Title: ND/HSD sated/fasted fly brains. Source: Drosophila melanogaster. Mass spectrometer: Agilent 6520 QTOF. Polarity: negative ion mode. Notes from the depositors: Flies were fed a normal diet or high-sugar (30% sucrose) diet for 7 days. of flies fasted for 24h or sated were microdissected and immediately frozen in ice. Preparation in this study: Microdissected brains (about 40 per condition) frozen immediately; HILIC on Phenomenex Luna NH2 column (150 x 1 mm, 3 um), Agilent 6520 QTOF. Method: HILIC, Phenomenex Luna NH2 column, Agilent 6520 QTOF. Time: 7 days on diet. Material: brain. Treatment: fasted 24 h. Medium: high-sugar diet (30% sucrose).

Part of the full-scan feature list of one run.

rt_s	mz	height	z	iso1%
78	257.924	7.8e2	-	-
78	227.202	6.5e2	-	-
82	274.880	6.5e2	-	-
84	177.041	1.0e3	-	-
84	398.862	7.6e2	-	-
86	193.056	1.2e3	-	-
87	210.923	1.9e3	-	-
87	261.060	1.3e3	-	-
87	475.842	7.9e2	-	-
87	727.996	7.8e2	-	-
87	1016.988	7.1e2	-	-
87	940.004	6.5e2	-	-
88	208.070	1.8e3	-	-
88	288.911	1.2e3	-	-
88	312.907	1.2e3	-	-
88	352.857	8.0e2	-	-
89	141.017	9.9e2	-	-
89	380.905	8.3e2	-	-
89	414.868	6.5e2	-	-
93	247.048	1.4e3	-	-
93	270.881	1.2e3	-	-
93	176.983	7.1e2	-	-
93	209.068	6.7e2	-	-
94	247.047	1.7e3	-	-
94	637.587	1.1e3	1	58
94	1031.974	7.0e2	-	-
96	672.273	7.2e2	-	-
97	524.273	1.1e3	-	-
97	199.169	9.6e2	-	-
98	714.412	1.3e3	-	-
98	524.279	1.1e3	-	-
98	609.556	1.1e3	-	-
98	653.301	1.1e3	1	48
98	610.553	9.6e2	-	-
98	519.348	8.5e2	-	-
98	581.525	8.5e2	-	-
98	681.295	7.2e2	-	-
99	597.526	1.9e3	-	-
99	224.028	1.2e3	-	-
99	567.523	1.1e3	-	-
